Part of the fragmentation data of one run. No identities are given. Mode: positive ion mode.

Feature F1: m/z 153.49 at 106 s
79.0218: 100, 97.0652: 6, 101.0136: 11, 109.0110: 20, 118.0163: 8, 121.0286: 9, 123.0084: 67, 124.0061: 8, 130.9818: 35, 132.0135: 7, 135.1172: 4, 137.0594: 7, 141.0158: 6, 150.9510: 49

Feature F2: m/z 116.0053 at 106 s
75.0265: 40, 76.9988: 37, 79.0220: 4, 86.0040: 100, 93.0371: 26, 95.0093: 27, 97.9952: 3, 98.0695: 3, 107.0003: 30, 116.0055: 86

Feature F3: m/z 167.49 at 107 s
78.0139: 100, 79.0218: 41, 108.0168: 71, 114.9865: 22, 116.9665: 14, 123.9914: 16, 129.0131: 20, 134.9199: 18, 134.9562: 50, 138.0181: 81, 139.9823: 14, 144.9877: 67, 150.9510: 59, 152.9668: 15

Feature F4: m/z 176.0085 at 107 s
97.9948: 3, 107.0002: 33, 116.0054: 100, 125.0106: 9, 137.0015: 5, 146.0068: 13

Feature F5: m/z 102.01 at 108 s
78.9976: 47, 83.0103: 12, 84.0528: 36, 88.0007: 11, 97.0079: 100

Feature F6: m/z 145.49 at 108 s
76.9987: 5, 79.0218: 55, 86.0041: 10, 97.9947: 6, 105.9808: 4, 107.0003: 51, 114.9863: 49, 116.0054: 100, 116.9093: 4, 122.0192: 7, 123.9915: 41, 124.9899: 5, 125.0106: 7, 134.9197: 27

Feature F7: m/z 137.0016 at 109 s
76.9988: 12, 86.0040: 28, 95.0092: 6, 97.9948: 4, 107.0002: 40, 108.9951: 3, 116.0054: 100, 125.0106: 6

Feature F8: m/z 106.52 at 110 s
76.9988: 43, 79.0218: 9, 79.0548: 19, 86.0041: 100, 95.0092: 19

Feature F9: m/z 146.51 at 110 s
76.9987: 6, 78.0138: 4, 79.0217: 8, 86.0041: 12, 87.0445: 11, 97.9948: 6, 107.0002: 51, 107.9978: 5, 115.9842: 4, 116.0054: 100, 117.0031: 10, 124.9899: 4, 125.0104: 7, 137.0115: 5

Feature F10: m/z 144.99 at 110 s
79.0218: 91, 90.9479: 5, 114.9863: 74, 116.9095: 9, 121.9661: 7, 122.0193: 17, 123.9915: 100, 134.9197: 52, 144.9881: 3

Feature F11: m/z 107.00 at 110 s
76.9988: 48, 79.0218: 9, 79.0548: 21, 86.0041: 100, 95.0093: 24, 107.0001: 4

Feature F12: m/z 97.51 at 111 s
76.9988: 51, 79.0218: 9, 86.0041: 100, 95.0093: 22

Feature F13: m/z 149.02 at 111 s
79.0217: 3, 80.9457: 11, 98.9556: 5, 108.0166: 1, 115.9702: 3, 116.9664: 38, 118.9903: 2, 121.0284: 14, 121.9664: 1, 130.9822: 1, 138.9861: 2, 146.9588: 3, 149.0232: 100

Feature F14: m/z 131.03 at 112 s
88.0198: 7, 89.9403: 36, 107.9507: 31, 113.9988: 100, 125.9610: 14

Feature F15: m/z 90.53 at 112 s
76.9989: 45, 78.9953: 14, 79.0184: 31, 86.0040: 100, 88.0003: 44, 88.0051: 74

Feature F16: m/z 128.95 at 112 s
83.0860: 6, 86.0039: 4, 88.9689: 3, 99.0116: 13, 100.0010: 5, 108.0167: 100, 111.0807: 5, 128.9508: 19

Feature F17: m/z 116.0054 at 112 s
75.0268: 49, 76.9988: 37, 79.0218: 8, 86.0041: 100, 88.0763: 3, 93.0372: 28, 95.0092: 27, 97.9940: 3, 107.0000: 33, 116.0055: 96

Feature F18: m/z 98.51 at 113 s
76.9988: 46, 79.0217: 9, 80.9456: 10, 81.0704: 5, 86.0040: 100, 87.0053: 10, 95.0092: 21

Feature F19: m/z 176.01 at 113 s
97.9948: 4, 107.0002: 32, 116.0054: 100, 125.0106: 9, 137.0016: 6, 146.0068: 11

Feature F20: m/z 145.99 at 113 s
76.9988: 3, 79.0218: 5, 86.0040: 7, 87.0447: 6, 97.9952: 3, 107.0002: 30, 116.0054: 100, 124.9898: 4, 125.0106: 12

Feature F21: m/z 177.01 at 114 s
79.0218: 9, 80.9456: 13, 98.9557: 7, 107.0002: 50, 107.9979: 41, 116.0054: 100, 116.9663: 76, 117.0032: 77, 118.0414: 8, 125.0106: 9, 126.0083: 6, 137.9993: 7, 147.0044: 10, 149.0234: 17

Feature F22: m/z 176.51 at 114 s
86.0041: 4, 97.9948: 5, 107.0002: 49, 107.9978: 4, 116.0055: 100, 116.9663: 13, 117.0030: 9, 125.0106: 6, 137.0015: 7, 146.0068: 10

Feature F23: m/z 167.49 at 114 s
78.0139: 100, 79.0217: 46, 108.0168: 66, 114.9865: 19, 116.9665: 17, 123.9916: 17, 129.0127: 26, 134.9199: 28, 134.9561: 40, 138.0180: 83, 142.9818: 14, 144.9877: 67, 149.0232: 16, 150.9509: 49

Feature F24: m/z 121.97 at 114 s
80.9456: 81, 98.9560: 22, 116.9663: 100

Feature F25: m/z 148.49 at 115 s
79.0218: 13, 79.9494: 10, 80.9457: 16, 98.9560: 12, 108.9972: 4, 114.9708: 6, 115.9702: 20, 116.9663: 100, 118.0017: 15, 118.9902: 11, 121.0285: 39, 121.9662: 5, 131.9529: 4, 138.9862: 4

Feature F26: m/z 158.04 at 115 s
79.0218: 38, 80.0210: 8, 80.0252: 22, 86.0041: 7, 97.0080: 9, 97.9950: 4, 106.9923: 25, 107.0003: 46, 107.9979: 5, 116.0054: 100, 117.0028: 11, 125.0025: 26, 125.0108: 7, 146.0069: 4

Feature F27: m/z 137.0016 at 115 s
76.9988: 13, 86.0040: 25, 95.0092: 7, 97.9947: 3, 107.0002: 37, 108.9952: 4, 116.0054: 100, 125.0105: 7

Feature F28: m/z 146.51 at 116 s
76.9987: 6, 79.0218: 6, 86.0041: 10, 87.0445: 8, 97.9950: 5, 107.0002: 47, 107.9977: 3, 116.0055: 100, 117.0029: 9, 125.0106: 6, 137.0114: 4

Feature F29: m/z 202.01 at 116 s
79.0217: 15, 97.9950: 4, 107.0002: 39, 116.0054: 100, 125.0109: 8, 137.0016: 4, 146.0070: 12, 178.9662: 25, 196.9402: 4

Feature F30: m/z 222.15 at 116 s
91.0546: 5, 106.0654: 4, 132.0443: 6, 148.1118: 3, 149.0709: 13, 176.1068: 36, 177.1146: 45, 178.1224: 4, 191.1177: 100

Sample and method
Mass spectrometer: Q Exactive
Material: mixture of 137 standard compounds
Method: Q Exactive
Dose: 10 uM
Run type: standard
Dataset: 137 Standarts QE No Background
